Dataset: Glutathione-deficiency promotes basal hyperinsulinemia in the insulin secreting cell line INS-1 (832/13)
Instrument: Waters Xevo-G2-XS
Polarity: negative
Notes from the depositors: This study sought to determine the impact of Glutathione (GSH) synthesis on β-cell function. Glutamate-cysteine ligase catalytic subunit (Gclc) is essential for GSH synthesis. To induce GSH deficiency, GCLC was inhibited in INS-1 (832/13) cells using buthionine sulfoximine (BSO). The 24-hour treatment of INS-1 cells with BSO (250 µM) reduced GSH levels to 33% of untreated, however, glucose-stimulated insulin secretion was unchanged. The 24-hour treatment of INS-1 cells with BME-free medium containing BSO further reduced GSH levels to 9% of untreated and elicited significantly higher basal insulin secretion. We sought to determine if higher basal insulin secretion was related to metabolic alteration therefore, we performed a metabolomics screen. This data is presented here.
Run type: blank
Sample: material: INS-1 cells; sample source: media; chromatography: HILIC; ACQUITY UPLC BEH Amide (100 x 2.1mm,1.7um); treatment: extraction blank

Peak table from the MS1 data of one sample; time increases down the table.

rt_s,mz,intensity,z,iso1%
112,214.071,2.5e4,-,-
114,211.096,6.3e3,-,-
114,282.251,4.1e3,-,-
114,231.976,1.1e4,-,-
114,243.176,5.1e3,-,-
115,265.146,7.6e3,-,-
115,264.157,4.4e3,-,-
115,256.958,3.5e4,-,-
115,243.179,5.5e3,-,-
116,221.028,7.2e3,-,-
116,218.975,3.8e3,1,23
116,500.290,4.5e3,-,-
116,313.122,4.0e3,-,-
117,212.223,3.2e4,-,-
117,231.122,2.3e4,1,13
117,248.973,2.1e4,-,-
118,256.962,3.6e4,-,-
118,251.097,4.8e3,-,-
118,242.174,3.4e4,-,-
118,165.066,1.0e4,-,-
118,237.090,6.1e3,-,-
118,276.940,3.9e3,-,-
119,221.031,7.5e3,-,-
119,198.990,3.7e3,-,-
119,217.004,7.8e3,-,-
119,221.028,7.4e3,-,-
119,278.937,6.3e3,-,-
120,281.106,4.3e3,-,-
120,234.923,1.0e4,-,-
121,137.082,5.5e3,-,-
121,258.961,4.6e3,-,-
121,467.132,3.7e3,-,-
121,256.962,3.5e4,-,-
121,254.908,1.6e4,-,-
122,263.076,5.0e3,-,-
122,228.159,1.1e4,-,-
122,131.070,4.9e3,-,-
123,265.046,8.7e3,-,-
124,265.149,7.2e3,-,-
124,281.106,4.2e3,-,-
124,142.086,3.8e3,-,-
125,165.073,1.3e4,-,-
125,284.267,9.4e3,1,13
125,150.054,3.6e3,-,-
125,391.285,3.0e4,1,25
125,333.206,6.4e3,1,23
125,132.080,4.1e3,-,-
125,231.979,1.2e4,-,-
125,173.117,8.3e3,-,-
125,262.088,3.8e3,-,-
126,281.247,1.4e4,-,-
126,265.146,6.8e3,-,-
126,236.993,9.7e3,-,-
126,235.074,6.4e3,-,-
126,164.034,4.1e3,-,-
126,280.996,3.8e3,-,-
127,316.925,3.8e3,-,-
127,231.976,1.2e4,-,-
127,258.958,4.9e3,-,-
128,256.958,3.6e4,-,-
128,227.090,1.0e4,-,-
128,146.964,3.7e3,-,-
128,276.065,9.0e3,-,-
128,278.937,6.7e3,-,-
128,327.182,5.3e3,-,-
129,204.049,2.3e4,1,11
129,240.025,7.4e3,-,-
129,264.157,5.7e3,-,-
129,242.177,4.8e4,1,12
129,240.028,7.8e3,-,-
129,243.176,6.9e3,-,-
130,234.920,9.2e3,-,-
130,238.995,3.8e3,-,-
131,255.088,6.4e3,-,-
131,256.237,1.2e4,-,-
132,258.961,4.9e3,-,-
132,407.109,6.1e3,1,32
132,369.300,3.8e3,1,33
132,280.996,3.8e3,-,-
133,385.128,3.5e4,1,24
133,313.238,8.0e3,1,23
133,265.146,6.9e3,-,-
133,258.958,5.1e3,-,-
133,256.233,1.1e4,-,-
134,256.958,4.5e4,-,-
134,231.976,1.2e4,-,-
134,236.989,1.2e4,-,-
134,93.033,3.7e3,-,-
134,260.073,3.9e3,-,-
135,307.112,9.3e3,1,25
135,236.993,1.2e4,-,-
135,281.250,1.1e4,-,-
135,280.996,4.3e3,-,-
135,141.016,1.6e4,-,-
135,147.065,1.6e4,-,-
135,170.081,8.9e3,-,-
135,242.104,4.7e3,-,-
135,260.069,3.9e3,-,-
135,197.093,3.7e3,-,-
136,267.944,4.5e3,-,-
137,231.976,1.2e4,-,-
138,238.948,3.8e3,-,-
138,256.962,4.8e4,-,-
138,236.989,1.2e4,-,-
138,345.086,5.2e3,1,30
139,265.049,2.6e4,-,-
139,254.905,2.3e4,-,-
139,278.937,9.2e3,1,21
139,363.250,4.3e3,1,28
139,341.269,1.4e4,1,22
140,143.070,4.0e3,-,-
140,222.977,3.8e3,-,-
140,231.122,1.7e4,1,13
140,231.979,1.1e4,-,-
140,256.233,1.0e4,-,-
140,262.088,1.4e4,-,-
140,122.071,3.8e3,-,-
141,278.941,8.1e3,-,-
141,233.923,1.4e4,-,-
142,221.031,9.6e3,-,-
142,242.104,5.1e3,-,-
142,142.049,1.4e4,-,-
142,98.060,7.1e3,-,-
142,218.975,4.8e3,-,-
143,187.009,6.3e3,-,-
143,242.101,4.7e3,-,-
144,231.976,1.1e4,-,-
144,274.879,5.8e3,-,-
145,663.569,4.4e3,-,-
145,256.958,4.8e4,-,-
145,314.926,1.4e4,-,-
145,228.159,9.7e3,-,-
145,280.996,4.8e3,-,-
146,237.090,6.1e3,-,-
146,187.097,7.0e3,-,-
147,234.923,1.2e4,-,-
147,278.941,8.2e3,-,-
147,217.001,1.2e4,-,-
147,136.935,4.4e3,-,-
147,201.024,2.8e4,1,18
147,214.913,2.4e4,-,-
147,178.983,1.7e4,1,14
147,221.028,1.1e4,-,-
147,231.976,1.0e4,-,-
147,176.980,8.5e3,-,-
147,238.951,4.5e3,-,-
147,262.084,3.7e3,-,-
148,316.926,5.2e3,-,-
148,236.993,1.4e4,-,-
148,76.969,4.0e4,-,-
149,281.250,9.2e3,1,20
149,256.233,8.4e3,-,-
149,159.101,7.9e3,-,-
150,174.954,9.5e3,-,-
150,287.063,5.6e3,-,-
150,210.052,4.0e3,-,-
151,209.045,2.0e4,-,-
151,276.940,6.2e3,-,-
151,218.972,4.7e3,-,-
151,129.054,4.1e3,-,-
151,256.962,4.5e4,-,-
151,236.989,1.4e4,1,24
151,221.031,1.0e4,-,-
151,155.946,1.0e4,-,-
151,242.101,5.2e3,-,-
151,280.996,5.0e3,-,-
151,127.000,3.7e3,-,-
151,234.920,1.2e4,-,-
151,173.957,1.1e4,-,-
151,307.109,1.1e4,-,-
151,95.978,5.9e3,-,-
152,329.074,7.0e3,-,-
152,334.093,5.3e3,-,-
152,162.959,3.8e3,-,-
152,252.091,4.4e4,-,-
152,251.088,2.0e4,-,-
152,115.032,5.2e3,-,-
152,287.066,5.2e3,-,-
152,194.049,4.1e3,-,-
154,139.063,2.2e4,-,-
154,138.058,8.9e3,-,-
155,287.063,7.4e3,-,-
155,290.068,4.8e3,-,-
155,288.070,1.5e4,-,-
155,290.064,5.3e3,-,-
156,270.797,1.0e4,-,-
156,255.088,4.6e3,-,-
156,208.844,4.0e3,-,-
156,268.799,1.8e4,-,-
156,266.802,9.9e3,-,-
156,248.079,8.9e3,-,-
156,210.841,5.4e3,-,-
156,182.929,4.3e3,-,-
156,134.046,9.9e3,-,-
157,92.926,1.3e4,-,-
157,146.865,5.6e3,-,-
157,144.868,5.3e3,-,-
157,685.531,4.0e3,1,42
157,134.893,2.0e4,-,-
157,227.093,1.6e4,1,16
